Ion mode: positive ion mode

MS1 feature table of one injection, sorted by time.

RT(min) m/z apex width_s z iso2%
3.12 157.086 1.1e1 4 - -
3.12 139.021 8.6e0 3 - -
3.14 186.958 3.7e1 15 - -
3.14 332.184 1.2e1 3 - -
3.16 111.985 2.3e1 8 - -
3.18 143.965 1.3e1 6 - -
3.23 140.047 1.7e1 3 - -
3.23 154.990 1.6e1 5 - -
3.24 787.195 2.4e1 4 - -
3.25 145.933 1.6e1 10 - -
3.25 117.935 1.1e1 15 - -
3.26 169.979 1.3e1 10 - -
3.28 112.962 1.2e1 6 - -
3.30 359.238 4.4e1 4 - -
3.30 112.013 1.6e1 4 - -
3.31 186.957 3.9e1 5 - -
3.31 100.509 1.0e1 6 - -
3.31 110.018 1.2e1 19 - -
3.33 112.016 1.6e1 5 - -
3.35 573.246 9.1e0 3 - -
3.38 115.967 1.4e1 7 - -
3.40 389.247 1.4e1 3 - -
3.40 112.018 1.1e1 3 - -
3.41 111.020 4.1e1 24 - -
3.41 551.926 2.6e1 3 - -
3.42 568.112 1.6e1 3 - -
3.42 171.995 1.6e1 5 - -
3.44 186.957 4.6e1 2 - -
3.44 169.977 1.7e1 5 - -
3.44 236.947 9.1e0 4 - -
3.46 111.017 3.8e1 4 - -
3.46 693.079 2.1e1 4 - -
3.47 111.987 1.5e1 6 - -
3.47 159.971 1.1e1 4 - -
3.48 112.017 1.5e1 7 - -
3.48 140.960 1.1e1 3 - -
3.48 110.015 9.2e0 8 - -
3.49 112.958 9.2e0 12 - -
3.53 186.958 3.9e1 10 - -
3.53 139.019 9.1e0 5 - -
3.54 182.975 1.4e1 7 - -
3.55 334.032 2.9e1 3 - -
3.56 169.982 2.0e1 7 - -
3.56 100.509 1.3e1 3 - -
3.56 163.100 1.2e1 2 - -
3.57 279.141 1.7e1 5 - -
3.57 436.179 1.0e1 4 - -
3.59 145.931 1.7e1 2 - -
3.59 295.127 2.3e1 4 - -
3.59 156.967 1.1e1 8 - -
3.60 349.185 2.2e1 4 - -
3.60 681.081 1.5e1 3 - -
3.60 680.066 1.1e1 3 - -
3.61 634.059 2.1e1 2 - -
3.61 338.540 9.1e0 3 - -
3.62 141.962 4.2e1 27 - -
3.63 436.170 1.6e1 9 - -
3.63 130.158 1.3e1 4 - -
3.64 158.005 1.2e1 8 - -
3.64 143.964 1.1e1 5 - -
3.64 112.956 9.7e0 6 - -
3.64 169.978 1.1e1 3 - -
3.66 177.053 3.2e1 4 - -
3.67 111.984 2.2e1 5 - -
3.67 114.969 9.6e0 3 - -
3.68 467.117 1.9e1 6 - -
3.70 655.178 1.2e1 3 - -
3.71 401.166 2.7e1 4 - -
3.71 263.140 1.5e1 4 - -
3.73 581.138 1.6e1 4 - -
3.74 114.972 1.2e1 11 - -
3.75 111.986 2.1e1 4 - -
3.78 141.960 3.7e1 4 - -
3.78 433.122 1.2e1 3 - -
3.80 100.510 9.1e0 5 - -
3.81 634.060 2.5e1 3 - -
3.81 614.149 1.8e1 6 - -
3.81 613.158 3.2e1 4 - -
3.81 156.973 1.7e1 4 - -
3.81 154.990 1.1e1 9 - -
3.82 112.959 1.7e1 5 - -
3.84 727.209 3.9e1 3 - -
3.85 338.544 1.8e1 7 - -
3.85 431.275 1.5e1 3 - -
3.86 339.050 1.1e1 2 - -
3.86 580.144 4.7e1 6 - -
3.86 409.183 4.3e1 3 - -
3.86 318.030 1.9e1 2 - -
3.86 349.141 9.1e0 5 - -
3.87 563.143 3.5e1 6 - -
3.87 600.118 1.9e1 3 - -
3.89 548.142 2.8e1 3 - -
3.89 618.059 2.6e1 4 - -
3.89 302.203 1.1e1 4 - -
3.90 112.018 1.5e1 13 - -
3.92 171.996 1.3e1 7 - -
3.92 668.107 1.0e1 5 - -
3.93 666.078 4.6e1 3 - -
3.93 634.142 4.2e1 3 - -
3.93 545.037 4.0e1 3 - -
3.93 659.149 1.2e1 4 - -
3.96 100.507 9.1e0 8 - -
3.97 758.221 2.3e1 2 - -
3.97 640.269 1.7e1 3 2 -
3.97 110.018 1.2e1 18 - -
3.97 177.057 1.0e1 3 - -
3.97 727.214 1.8e1 4 - -
3.98 186.957 4.1e1 17 - -
3.98 337.056 3.9e1 3 - -
3.98 139.024 1.0e1 7 - -
3.99 115.968 1.5e1 11 - -
4.01 111.985 2.0e1 9 - -
4.01 582.161 1.3e1 3 - -
4.01 159.964 1.0e1 3 - -
4.01 241.885 9.2e0 5 - -
4.02 112.014 1.3e1 9 - -
4.03 209.151 1.3e1 3 - -
4.03 653.302 1.3e1 4 - -
4.03 139.993 9.1e0 8 - -
4.03 186.960 3.8e1 9 - -
4.03 112.960 1.0e1 7 - -
4.03 142.967 8.1e0 2 - -
4.04 561.042 3.9e1 3 - -
4.04 182.975 1.4e1 6 - -
4.04 660.817 1.1e1 3 - -
4.06 451.125 2.9e1 4 - -
4.06 548.146 1.8e1 3 - -
4.06 415.102 8.1e0 3 - -
4.07 433.115 2.7e1 5 - -
4.08 436.018 3.4e1 4 - -
4.08 361.055 3.1e1 3 - -
4.08 481.977 2.4e1 2 - -
4.08 728.050 1.4e1 3 - -
4.09 612.160 1.5e1 5 - -
4.10 112.018 1.4e1 3 - -
4.12 431.102 3.5e1 3 - -
4.12 171.998 1.2e1 5 - -
4.12 497.083 9.6e0 3 - -
4.13 114.968 1.1e1 5 - -
4.14 110.020 1.2e1 9 - -
4.14 143.963 1.3e1 6 - -
4.14 902.158 9.1e0 4 - -
4.15 667.101 1.4e1 4 - -
4.15 1129.328 1.1e1 3 - -
4.16 1151.296 4.1e1 3 - -
4.16 1182.216 3.3e1 3 - -
4.16 330.554 3.1e1 2 - -
4.16 592.112 2.9e1 4 2 -
4.16 112.015 1.6e1 4 - -
4.17 310.034 1.9e1 4 - -
4.18 303.143 2.7e1 3 - -
4.18 100.508 1.3e1 10 - -
4.19 181.051 4.7e1 3 - -
4.19 184.977 1.0e1 3 - -
4.20 757.213 2.5e1 3 - -
4.21 171.997 1.4e1 3 - -
4.22 634.226 2.6e1 3 - -
4.22 241.886 9.1e0 5 - -
4.23 186.957 3.9e1 13 - -
4.24 112.963 1.5e1 6 - -
4.25 111.981 1.6e1 3 - -
4.26 126.954 8.1e0 6 - -
4.27 449.111 2.3e1 6 - -
4.28 633.126 2.9e1 3 - -
4.28 646.081 2.4e1 4 - -
4.28 946.679 2.0e1 3 - -
4.29 945.658 2.8e1 2 - -
4.29 653.080 2.7e1 4 - -
4.29 614.135 2.1e1 2 - -
4.29 540.593 1.0e1 2 - -
4.29 317.055 8.1e0 3 - -
4.30 648.581 2.3e1 4 - -
4.30 536.224 2.3e1 3 - -
4.30 649.570 1.4e1 3 - -
4.31 145.927 9.3e0 5 - -
4.33 115.967 1.3e1 7 - -
4.33 117.937 9.1e0 5 - -
4.34 111.981 1.7e1 4 - -
4.34 114.971 1.3e1 9 - -
4.34 112.957 1.2e1 4 - -
4.35 112.017 1.4e1 5 - -
4.35 611.149 1.3e1 7 - -
4.35 359.232 1.2e1 4 - -
4.36 665.255 1.2e1 5 - -
4.36 301.161 1.6e1 4 - -
4.37 179.077 3.1e1 4 - -
4.39 105.035 1.4e1 3 - -
4.40 520.332 3.3e1 3 - -
4.40 811.116 2.1e1 3 - -
4.40 337.062 1.9e1 3 - -
4.40 169.980 1.5e1 12 - -
4.41 840.122 3.3e1 3 - -
4.41 464.129 2.8e1 4 - -
4.41 665.087 1.3e1 4 - -
4.41 627.993 4.7e1 4 - -
4.41 1305.281 3.7e1 3 - -
4.41 791.234 3.5e1 2 - -
4.41 1465.313 2.6e1 3 - -
4.41 285.173 2.3e1 3 - -
4.42 819.196 4.4e1 4 1 -
